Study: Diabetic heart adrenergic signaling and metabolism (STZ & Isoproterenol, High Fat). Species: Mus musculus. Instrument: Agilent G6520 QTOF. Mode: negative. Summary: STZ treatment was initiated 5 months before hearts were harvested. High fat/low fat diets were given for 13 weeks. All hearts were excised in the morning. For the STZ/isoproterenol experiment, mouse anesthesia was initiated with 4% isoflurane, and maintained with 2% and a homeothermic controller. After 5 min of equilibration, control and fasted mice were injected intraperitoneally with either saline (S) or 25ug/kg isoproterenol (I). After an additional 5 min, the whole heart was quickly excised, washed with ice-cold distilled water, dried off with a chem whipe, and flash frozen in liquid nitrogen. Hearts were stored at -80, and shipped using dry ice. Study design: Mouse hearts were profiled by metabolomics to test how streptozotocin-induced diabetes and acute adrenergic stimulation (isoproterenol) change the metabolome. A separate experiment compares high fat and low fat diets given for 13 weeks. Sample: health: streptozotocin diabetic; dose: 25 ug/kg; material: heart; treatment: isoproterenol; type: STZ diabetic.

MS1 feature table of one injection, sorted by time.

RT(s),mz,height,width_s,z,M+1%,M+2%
145,507.234,4.4e3,4,-,-,-
145,1004.564,4.4e3,6,1,66,25
145,567.306,3.8e3,4,-,-,-
145,518.301,3.5e3,7,-,-,-
145,990.548,3.5e3,5,1,55,36
145,542.306,3.3e3,9,-,-,-
145,460.238,3.2e3,8,-,-,-
145,297.230,3.2e3,6,-,-,-
145,1149.668,2.9e3,4,-,-,-
145,1073.619,2.9e3,5,1,64,73
145,576.303,2.8e3,5,1,38,-
145,1018.577,2.7e3,5,1,65,29
145,574.294,2.7e3,4,1,37,-
145,1000.536,2.5e3,5,-,-,-
145,600.304,2.3e3,6,-,-,-
145,1002.548,2.0e3,4,-,-,-
145,564.326,2.0e3,6,-,-,-
145,954.546,1.7e3,6,-,-,-
145,1016.555,1.5e3,4,-,-,-
145,271.214,1.5e3,6,-,-,-
145,539.219,1.5e3,5,-,-,-
145,253.204,1.4e3,7,-,-,-
145,242.069,1.3e3,5,-,-,-
145,953.538,1.3e3,5,-,-,-
145,500.338,1.2e3,5,-,-,-
145,608.350,1.1e3,5,-,-,-
145,145.006,1.1e3,9,-,-,-
145,678.324,9.4e2,8,-,-,-
146,507.307,3.8e3,8,-,-,-
146,570.322,3.8e3,8,1,33,29
146,928.534,3.4e3,6,1,50,-
146,295.214,3.1e3,5,-,-,-
146,550.291,3.0e3,7,-,-,-
146,461.248,2.5e3,6,1,37,-
146,479.280,2.4e3,8,-,-,-
146,423.233,2.3e3,7,-,-,-
146,1051.611,2.1e3,8,1,48,-
146,930.548,2.1e3,6,1,47,-
146,125.026,2.0e3,10,-,-,-
146,267.184,1.6e3,6,-,-,-
146,942.552,1.5e3,5,-,-,-
146,970.581,1.4e3,6,1,77,-
146,1102.659,1.4e3,4,-,-,-
146,994.578,1.0e3,5,-,-,-
147,180.009,4.4e3,8,-,-,-
147,946.582,4.0e3,7,1,54,26
147,468.229,3.5e3,8,-,-,-
147,544.297,3.3e3,11,1,32,-
147,1025.596,3.3e3,8,1,58,59
147,496.262,3.3e3,8,-,-,-
147,356.086,3.1e3,8,-,-,-
147,918.552,2.7e3,6,-,-,-
147,1105.696,2.3e3,6,1,66,-
147,958.579,1.8e3,6,1,68,-
147,419.240,1.5e3,5,-,-,-
147,469.220,1.5e3,4,-,-,-
147,975.614,1.4e3,6,-,-,-
147,957.569,1.4e3,6,-,-,-
147,488.262,1.1e3,7,-,-,-
147,466.288,1.0e3,8,-,-,-
147,447.255,9.3e2,5,-,-,-
147,597.352,8.3e2,8,-,-,-
148,618.319,4.4e3,6,1,37,-
148,590.289,4.0e3,7,1,44,-
148,1081.658,3.4e3,7,1,56,53
148,495.209,2.9e3,13,-,-,-
148,431.200,2.8e3,8,-,-,-
148,241.071,2.7e3,9,-,-,-
148,356.089,2.4e3,8,-,-,-
148,296.069,2.4e3,8,-,-,-
148,634.358,2.2e3,10,1,44,-
148,241.172,2.1e3,8,-,-,-
148,124.993,2.0e3,7,-,-,-
148,243.185,1.9e3,5,-,-,-
148,493.191,1.7e3,10,-,-,-
148,592.327,1.6e3,8,-,-,-
148,465.271,1.6e3,7,-,-,-
148,534.286,1.5e3,11,-,-,-
148,485.242,1.4e3,9,-,-,-
148,493.292,1.1e3,7,-,-,-
148,597.363,1.0e3,10,-,-,-
148,187.076,8.4e2,7,-,-,-
148,78.953,8.1e2,9,-,-,-
149,277.047,4.1e3,9,-,-,-
149,332.044,2.6e3,8,-,-,-
149,215.153,2.3e3,5,-,-,-
149,521.221,1.8e3,8,-,-,-
149,239.152,1.4e3,8,-,-,-
149,473.246,9.9e2,8,-,-,-
149,451.261,9.1e2,8,-,-,-
150,467.177,2.4e3,7,-,-,-
150,509.221,1.9e3,7,-,-,-
150,588.239,1.9e3,5,-,-,-
150,445.216,9.1e2,5,-,-,-
151,202.097,1.0e3,16,-,-,-
151,637.189,9.0e2,10,-,-,-
151,844.917,8.7e2,13,-,-,-
152,794.534,1.7e3,19,-,-,-
152,263.031,1.3e3,15,-,-,-
152,260.059,8.5e2,16,-,-,-
152,794.922,8.5e2,16,-,-,-
153,894.914,9.2e2,12,-,-,-
154,187.123,2.7e3,8,-,-,-
154,851.474,9.7e2,36,-,-,-
154,874.515,8.0e2,17,-,-,-
155,430.957,8.2e2,15,-,-,-
156,411.094,8.9e2,17,-,-,-
156,519.090,8.6e2,17,-,-,-
156,874.500,8.0e2,11,-,-,-
157,793.530,4.3e3,54,-,-,-
157,172.948,2.7e3,49,-,-,-
158,263.104,1.7e3,11,-,-,-
158,154.938,1.7e3,34,-,-,-
158,116.955,1.3e3,21,-,-,-
159,850.474,2.0e3,71,-,-,-
159,266.079,1.5e3,8,-,-,-
159,248.959,1.1e3,19,-,-,-
159,280.224,9.8e2,4,-,-,-
160,325.019,9.0e2,10,-,-,-
161,818.571,1.0e3,13,-,-,-
161,746.484,9.2e2,36,-,-,-
163,141.008,1.2e3,73,-,-,-
163,672.517,9.5e2,60,1,51,-
163,514.276,8.9e2,8,-,-,-
164,848.468,4.0e3,28,1,51,-
164,112.043,2.7e3,27,-,-,-
164,965.967,1.8e3,89,-,-,-
164,159.093,1.2e3,11,-,-,-
164,258.908,1.1e3,20,-,-,-
164,820.564,8.4e2,16,-,-,-
165,324.033,8.7e2,23,-,-,-
165,330.968,8.5e2,11,-,-,-
165,283.097,8.0e2,10,-,-,-
166,818.595,1.2e3,17,-,-,-
166,289.048,1.1e3,36,-,-,-
167,864.449,9.9e2,17,1,48,-
168,110.019,1.2e3,28,-,-,-
168,657.549,1.0e3,25,-,-,-
170,812.492,1.1e3,35,-,-,-
170,444.117,8.0e2,24,-,-,-
171,266.078,3.0e3,10,1,21,-
171,794.533,1.4e3,17,-,-,-
171,583.349,8.3e2,17,-,-,-
172,640.171,1.7e3,13,-,-,-
173,1071.508,2.8e3,9,1,66,31
173,599.206,2.6e3,38,-,-,-
173,528.283,2.0e3,10,-,-,-
173,642.170,1.3e3,12,-,-,-
173,407.138,1.1e3,12,-,-,-
174,546.238,3.2e3,13,1,30,-
174,598.188,2.8e3,12,-,-,-
174,406.141,2.3e3,74,-,-,-
174,578.230,1.4e3,12,-,-,-
174,430.956,9.9e2,14,-,-,-
174,214.037,9.1e2,12,-,-,-
175,196.027,2.5e3,17,-,-,-
175,600.198,2.3e3,7,1,37,-
175,1025.526,2.3e3,10,1,68,-
175,968.462,1.7e3,8,1,45,-
175,329.237,1.4e3,15,-,-,-
175,179.171,1.1e3,10,-,-,-
175,606.255,1.1e3,12,1,48,-
175,265.109,1.1e3,10,-,-,-
176,479.164,4.2e3,9,-,-,-
176,303.218,3.3e3,12,1,24,-
176,481.164,1.8e3,9,-,-,-
176,503.263,1.2e3,6,-,-,-
176,946.479,1.0e3,7,1,52,-
176,335.210,8.6e2,11,-,-,-
176,987.542,8.1e2,9,-,-,-
177,558.217,3.1e3,14,1,31,75
177,498.241,2.5e3,10,-,-,-
177,300.184,1.9e3,10,-,-,-
177,1003.541,1.1e3,10,1,44,-
177,504.283,9.2e2,11,-,-,-
178,321.195,2.8e3,9,1,24,-
178,522.242,2.3e3,17,1,32,-
178,395.237,2.0e3,10,-,-,-
178,351.204,1.7e3,10,-,-,-
178,887.527,1.1e3,22,-,-,-
178,1001.528,9.6e2,10,1,64,-
179,326.094,4.4e3,30,1,20,-
179,168.980,1.9e3,7,-,-,-
179,1005.557,1.1e3,11,1,62,-
180,307.180,4.3e3,8,1,21,-
180,337.190,3.3e3,8,-,-,-
180,241.060,3.0e3,13,-,-,-
180,534.216,2.1e3,12,-,-,-
180,298.171,1.9e3,11,-,-,-
180,520.236,1.3e3,12,-,-,-
180,439.257,1.1e3,14,-,-,-
181,266.077,3.2e3,28,-,-,-
181,536.227,3.1e3,11,1,35,-
181,177.155,2.0e3,9,-,-,-
181,886.526,1.8e3,32,-,-,-
181,271.086,1.1e3,35,-,-,-
181,483.292,1.1e3,13,-,-,-
181,872.552,1.0e3,33,-,-,-
181,795.553,1.0e3,27,-,-,-
181,646.584,9.9e2,59,1,47,-
